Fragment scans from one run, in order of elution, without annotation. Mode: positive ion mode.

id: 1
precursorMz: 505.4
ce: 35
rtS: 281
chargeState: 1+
x: [271.2, 438.0, 438.9, 455.3, 458.2, 459.0, 460.2, 462.9, 463.8, 481.9, 483.8, 485.9, 486.9]
intensity: [1.00, 0.65, 0.09, 0.05, 0.13, 0.12, 0.07, 0.06, 0.05, 0.08, 0.05, 0.04, 0.06]

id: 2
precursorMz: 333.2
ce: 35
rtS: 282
x: [287.1, 288.1, 304.9]
intensity: [1.00, 0.16, 0.10]

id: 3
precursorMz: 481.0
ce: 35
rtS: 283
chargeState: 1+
x: [438.0, 438.9, 440.0, 441.0, 457.5]
intensity: [0.15, 0.13, 1.00, 0.17, 0.14]

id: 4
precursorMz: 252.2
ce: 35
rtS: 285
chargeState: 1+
x: [207.1, 208.2]
intensity: [1.00, 0.08]

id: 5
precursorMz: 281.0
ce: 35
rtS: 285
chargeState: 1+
x: [239.8, 257.6]
intensity: [1.00, 0.05]

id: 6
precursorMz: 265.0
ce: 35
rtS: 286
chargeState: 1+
x: [223.0, 223.9, 224.9, 241.8]
intensity: [0.06, 1.00, 0.16, 0.16]

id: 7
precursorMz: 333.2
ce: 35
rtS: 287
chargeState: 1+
x: [287.2, 288.1, 304.7, 312.7]
intensity: [1.00, 0.13, 0.11, 0.08]

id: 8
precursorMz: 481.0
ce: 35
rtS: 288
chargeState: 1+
x: [438.0, 439.0, 439.9, 440.9, 457.5]
intensity: [0.22, 0.12, 1.00, 0.17, 0.16]

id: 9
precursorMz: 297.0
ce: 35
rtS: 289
x: [250.1, 251.1, 255.2, 255.8]
intensity: [0.21, 0.07, 0.31, 1.00]

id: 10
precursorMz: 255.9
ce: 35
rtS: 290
x: [214.2, 214.9]
intensity: [0.08, 1.00]

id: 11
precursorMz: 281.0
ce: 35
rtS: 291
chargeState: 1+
x: [239.9]
intensity: [1.00]

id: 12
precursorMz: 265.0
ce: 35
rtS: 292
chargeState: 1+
x: [223.9, 224.9, 241.7]
intensity: [1.00, 0.17, 0.15]

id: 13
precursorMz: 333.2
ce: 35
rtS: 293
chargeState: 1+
x: [229.2, 287.2, 288.2, 304.7, 312.6, 321.4]
intensity: [0.05, 1.00, 0.15, 0.11, 0.10, 0.04]

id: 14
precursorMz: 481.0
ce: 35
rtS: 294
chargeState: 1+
x: [438.0, 439.0, 440.0, 440.9, 457.6]
intensity: [0.13, 0.13, 1.00, 0.17, 0.15]

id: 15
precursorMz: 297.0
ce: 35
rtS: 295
x: [250.1, 255.6]
intensity: [0.11, 1.00]

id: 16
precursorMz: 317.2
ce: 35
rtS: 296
x: [271.1, 272.1, 288.9]
intensity: [1.00, 0.26, 0.09]

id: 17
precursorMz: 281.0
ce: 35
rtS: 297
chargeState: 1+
x: [239.8]
intensity: [1.00]

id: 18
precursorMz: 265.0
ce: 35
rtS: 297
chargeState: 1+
x: [224.0, 224.9, 241.8]
intensity: [1.00, 0.17, 0.15]

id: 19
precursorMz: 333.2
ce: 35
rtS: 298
x: [287.2, 288.1, 304.7, 312.7, 321.3]
intensity: [1.00, 0.13, 0.10, 0.14, 0.06]

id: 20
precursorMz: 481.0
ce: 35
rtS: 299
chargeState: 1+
x: [438.0, 439.0, 440.0, 441.0, 456.8, 457.6]
intensity: [0.24, 0.10, 1.00, 0.17, 0.05, 0.11]

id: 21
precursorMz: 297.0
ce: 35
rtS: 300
x: [250.1, 255.1, 255.7]
intensity: [0.08, 0.22, 1.00]

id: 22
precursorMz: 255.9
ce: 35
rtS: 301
x: [214.3, 214.9]
intensity: [0.07, 1.00]

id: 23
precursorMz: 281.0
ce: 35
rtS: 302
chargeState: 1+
x: [239.8, 257.8]
intensity: [1.00, 0.04]

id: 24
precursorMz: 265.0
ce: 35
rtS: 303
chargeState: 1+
x: [224.0, 224.9, 241.8]
intensity: [1.00, 0.15, 0.17]

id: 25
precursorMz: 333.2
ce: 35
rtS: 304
x: [287.2, 288.2, 304.7, 312.6, 321.3]
intensity: [1.00, 0.14, 0.10, 0.13, 0.05]

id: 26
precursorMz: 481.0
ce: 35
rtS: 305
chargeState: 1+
x: [350.9, 438.0, 439.2, 440.0, 441.0, 455.5, 456.7, 457.6]
intensity: [0.06, 0.24, 0.17, 1.00, 0.18, 0.05, 0.05, 0.14]

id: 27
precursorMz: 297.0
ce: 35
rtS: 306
x: [250.1, 251.2, 255.2, 255.8, 272.7, 275.0]
intensity: [0.10, 0.05, 0.65, 1.00, 0.07, 0.06]

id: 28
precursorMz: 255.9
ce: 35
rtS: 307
x: [214.2, 214.9, 234.6]
intensity: [0.06, 1.00, 0.16]

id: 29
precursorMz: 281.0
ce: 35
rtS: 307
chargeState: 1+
x: [239.8, 257.5]
intensity: [1.00, 0.05]

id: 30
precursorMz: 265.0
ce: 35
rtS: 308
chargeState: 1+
x: [224.0, 225.1, 241.8, 242.9]
intensity: [1.00, 0.16, 0.16, 0.05]

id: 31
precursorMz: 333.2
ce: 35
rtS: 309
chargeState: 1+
x: [287.2, 288.3, 291.8, 304.8, 312.6, 321.5]
intensity: [1.00, 0.12, 0.07, 0.10, 0.10, 0.04]

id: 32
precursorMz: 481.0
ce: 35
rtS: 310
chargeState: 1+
x: [350.9, 438.0, 439.2, 440.0, 441.0, 456.7, 457.6]
intensity: [0.08, 0.23, 0.20, 1.00, 0.20, 0.05, 0.16]

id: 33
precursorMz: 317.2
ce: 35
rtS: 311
x: [271.2, 272.2, 288.7, 295.6]
intensity: [1.00, 0.26, 0.12, 0.04]

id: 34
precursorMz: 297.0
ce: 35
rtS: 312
x: [250.1, 255.1, 255.7, 272.8]
intensity: [0.06, 0.37, 1.00, 0.04]

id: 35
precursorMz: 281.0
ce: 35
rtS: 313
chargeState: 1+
x: [239.8, 257.5]
intensity: [1.00, 0.05]

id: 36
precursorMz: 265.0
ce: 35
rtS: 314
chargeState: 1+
x: [223.9, 224.9, 241.8]
intensity: [1.00, 0.17, 0.15]

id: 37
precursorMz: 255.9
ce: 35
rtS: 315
x: [214.3, 215.0, 216.0, 234.8]
intensity: [0.06, 1.00, 0.05, 0.04]

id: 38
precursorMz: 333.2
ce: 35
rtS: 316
x: [287.2, 288.2, 304.7, 312.7, 321.4]
intensity: [1.00, 0.15, 0.10, 0.16, 0.07]

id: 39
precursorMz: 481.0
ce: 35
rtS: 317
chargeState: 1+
x: [438.0, 439.2, 440.0, 441.0, 456.9, 457.6]
intensity: [0.22, 0.21, 1.00, 0.17, 0.05, 0.14]

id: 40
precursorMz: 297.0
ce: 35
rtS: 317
x: [255.0, 255.7, 273.5]
intensity: [0.31, 1.00, 0.04]

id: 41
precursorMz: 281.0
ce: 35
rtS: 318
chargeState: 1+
x: [239.8, 257.6]
intensity: [1.00, 0.04]

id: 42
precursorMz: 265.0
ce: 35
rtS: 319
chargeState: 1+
x: [223.9, 225.0, 241.7]
intensity: [1.00, 0.18, 0.17]

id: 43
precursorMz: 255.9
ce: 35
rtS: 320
x: [214.9, 215.9, 232.7, 233.9, 234.6]
intensity: [1.00, 0.05, 0.06, 0.05, 0.06]

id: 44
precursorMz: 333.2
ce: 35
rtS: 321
x: [287.2, 288.2, 304.8, 311.5, 312.6, 321.4]
intensity: [1.00, 0.12, 0.08, 0.08, 0.10, 0.04]

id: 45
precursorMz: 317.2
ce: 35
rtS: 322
x: [271.2, 272.2, 288.7, 295.5]
intensity: [1.00, 0.25, 0.10, 0.05]

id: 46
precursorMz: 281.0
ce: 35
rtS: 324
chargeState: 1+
x: [239.8, 257.6]
intensity: [1.00, 0.04]

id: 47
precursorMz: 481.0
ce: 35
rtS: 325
x: [438.0, 438.9, 439.9, 440.9, 456.7, 457.7]
intensity: [0.18, 0.14, 1.00, 0.17, 0.05, 0.16]

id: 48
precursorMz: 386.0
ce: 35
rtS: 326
x: [287.2, 338.8, 339.9, 340.9, 343.0, 343.8, 344.9, 362.0, 362.9, 364.2, 365.0, 367.0, 371.3, 373.4]
intensity: [0.32, 1.00, 0.53, 0.28, 0.30, 0.95, 0.96, 0.56, 0.30, 0.84, 0.37, 0.97, 0.36, 0.36]

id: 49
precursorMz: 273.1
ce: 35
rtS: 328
x: [171.6, 174.9, 200.0, 211.6, 226.1, 226.9, 231.2, 232.0, 238.9, 241.0, 250.8, 252.0, 252.8, 260.7]
intensity: [0.06, 1.00, 0.05, 0.06, 0.08, 0.12, 0.07, 0.27, 0.07, 0.08, 0.16, 0.20, 0.07, 0.09]

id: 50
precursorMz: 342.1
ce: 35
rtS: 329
x: [296.1, 296.8, 324.1, 325.1]
intensity: [0.08, 0.11, 1.00, 0.11]

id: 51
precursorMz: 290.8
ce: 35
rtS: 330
x: [206.8]
intensity: [1.00]

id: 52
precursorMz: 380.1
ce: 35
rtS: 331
x: [212.8, 296.7, 311.1, 312.0, 334.7, 362.1, 363.1]
intensity: [0.07, 0.47, 0.10, 0.20, 0.21, 1.00, 0.17]

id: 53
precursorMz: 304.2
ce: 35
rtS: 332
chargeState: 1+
x: [286.1, 287.2]
intensity: [1.00, 0.11]

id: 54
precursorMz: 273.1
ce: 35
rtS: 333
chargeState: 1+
x: [174.9]
intensity: [1.00]

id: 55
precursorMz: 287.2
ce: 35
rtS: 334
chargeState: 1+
x: [123.0, 168.4, 186.4, 213.0, 268.3]
intensity: [0.58, 0.06, 0.36, 1.00, 0.31]

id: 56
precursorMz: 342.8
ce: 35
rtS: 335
x: [296.7, 324.1, 325.1]
intensity: [1.00, 0.32, 0.05]

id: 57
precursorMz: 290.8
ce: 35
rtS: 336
x: [206.9]
intensity: [1.00]

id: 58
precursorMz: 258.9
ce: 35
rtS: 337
x: [212.8]
intensity: [1.00]

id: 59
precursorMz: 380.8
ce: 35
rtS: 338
x: [212.9, 296.7, 311.0, 312.0, 334.8, 362.1, 363.2]
intensity: [0.14, 1.00, 0.07, 0.15, 0.41, 0.22, 0.05]

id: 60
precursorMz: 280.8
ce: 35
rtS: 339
x: [113.0, 196.8, 206.9, 213.0]
intensity: [1.00, 0.92, 0.05, 0.05]

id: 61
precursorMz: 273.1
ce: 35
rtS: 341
x: [112.8, 114.8, 226.9]
intensity: [0.85, 1.00, 0.80]

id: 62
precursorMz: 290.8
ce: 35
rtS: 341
x: [206.8]
intensity: [1.00]

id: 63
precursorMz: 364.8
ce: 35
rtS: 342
x: [280.7]
intensity: [1.00]

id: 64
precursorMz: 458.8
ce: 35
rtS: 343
x: [206.8, 290.7, 374.5]
intensity: [0.10, 1.00, 0.28]

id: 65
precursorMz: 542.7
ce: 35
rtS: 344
x: [290.8, 374.5, 458.4]
intensity: [0.08, 0.07, 1.00]

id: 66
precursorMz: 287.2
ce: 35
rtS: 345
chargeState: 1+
x: [210.1, 211.1, 244.4, 248.1, 249.9, 251.1, 252.2, 268.2, 269.1]
intensity: [0.10, 0.10, 0.06, 0.08, 0.07, 1.00, 0.07, 0.05, 0.10]

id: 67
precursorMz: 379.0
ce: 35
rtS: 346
x: [208.9, 209.9, 247.9, 292.8, 294.8, 309.9]
intensity: [1.00, 0.06, 0.11, 0.06, 0.14, 0.07]

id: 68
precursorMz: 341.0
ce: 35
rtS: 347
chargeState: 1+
x: [208.9]
intensity: [1.00]

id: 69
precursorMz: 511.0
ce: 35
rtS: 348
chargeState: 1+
x: [341.1, 377.8, 378.9, 380.0, 494.0]
intensity: [0.34, 0.04, 1.00, 0.09, 0.12]

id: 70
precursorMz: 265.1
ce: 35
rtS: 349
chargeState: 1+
x: [133.0]
intensity: [1.00]

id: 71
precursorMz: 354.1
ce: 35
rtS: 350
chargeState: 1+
x: [222.0]
intensity: [1.00]

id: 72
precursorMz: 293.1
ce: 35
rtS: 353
x: [147.1]
intensity: [1.00]

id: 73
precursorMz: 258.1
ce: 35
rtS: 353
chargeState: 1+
x: [104.1, 105.1]
intensity: [1.00, 0.06]

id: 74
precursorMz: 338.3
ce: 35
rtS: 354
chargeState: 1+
x: [249.0]
intensity: [1.00]

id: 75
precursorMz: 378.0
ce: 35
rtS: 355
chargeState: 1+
x: [308.0, 309.2, 310.0, 311.0]
intensity: [0.04, 0.24, 1.00, 0.11]

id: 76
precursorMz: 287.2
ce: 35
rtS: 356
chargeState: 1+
x: [104.1, 106.2, 156.0, 157.1, 185.3, 198.4, 207.0, 250.9, 268.0, 269.0, 270.1]
intensity: [0.76, 0.06, 0.13, 0.17, 0.07, 0.15, 0.05, 0.12, 0.07, 1.00, 0.13]

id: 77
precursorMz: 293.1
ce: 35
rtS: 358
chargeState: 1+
x: [147.1]
intensity: [1.00]

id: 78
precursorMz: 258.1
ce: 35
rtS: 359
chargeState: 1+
x: [104.0, 105.1]
intensity: [1.00, 0.07]

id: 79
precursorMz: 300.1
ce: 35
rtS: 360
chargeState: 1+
x: [120.0, 171.0]
intensity: [1.00, 0.04]

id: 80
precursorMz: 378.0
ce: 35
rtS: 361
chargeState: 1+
x: [307.9, 309.2, 310.0, 311.0]
intensity: [0.05, 0.23, 1.00, 0.13]

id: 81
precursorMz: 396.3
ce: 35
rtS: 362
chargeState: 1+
x: [130.0, 147.1, 148.0, 249.0, 305.0, 305.8]
intensity: [0.12, 0.12, 1.00, 0.51, 0.15, 0.06]

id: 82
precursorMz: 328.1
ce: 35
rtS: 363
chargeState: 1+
x: [120.0, 130.0, 148.1, 207.2, 208.2, 251.0, 283.3, 284.1, 310.1, 311.1]
intensity: [0.08, 0.07, 1.00, 0.04, 0.06, 0.06, 0.05, 0.20, 0.15, 0.04]

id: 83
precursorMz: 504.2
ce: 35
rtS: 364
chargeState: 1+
x: [148.1, 357.0]
intensity: [1.00, 0.12]

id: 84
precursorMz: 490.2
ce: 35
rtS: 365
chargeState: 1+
x: [148.1]
intensity: [1.00]

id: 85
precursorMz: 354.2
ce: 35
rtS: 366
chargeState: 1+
x: [130.0, 148.0, 207.1]
intensity: [0.11, 1.00, 0.08]

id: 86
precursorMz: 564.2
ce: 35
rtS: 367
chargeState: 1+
x: [255.0, 416.7]
intensity: [1.00, 0.47]

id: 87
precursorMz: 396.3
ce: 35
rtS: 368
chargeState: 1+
x: [130.0, 148.1, 249.0, 305.1]
intensity: [0.10, 1.00, 0.59, 0.13]

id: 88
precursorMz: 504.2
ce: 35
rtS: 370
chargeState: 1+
x: [148.0, 325.0]
intensity: [1.00, 0.06]

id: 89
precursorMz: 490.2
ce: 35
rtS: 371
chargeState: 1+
x: [148.0]
intensity: [1.00]

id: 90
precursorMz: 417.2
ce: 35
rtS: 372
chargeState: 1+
x: [163.0, 254.9, 324.7]
intensity: [0.11, 1.00, 0.10]

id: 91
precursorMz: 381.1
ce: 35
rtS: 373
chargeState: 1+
x: [290.0, 290.7, 311.9, 312.9, 314.0]
intensity: [0.37, 0.05, 1.00, 0.13, 0.12]

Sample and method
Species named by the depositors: Lotus japonicus
Acquired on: LTQ-FT (Thermo Fisher Scientific)
Sample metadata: organism: Lotus japonicus; tissue: flower; ecotype: B-129
Study: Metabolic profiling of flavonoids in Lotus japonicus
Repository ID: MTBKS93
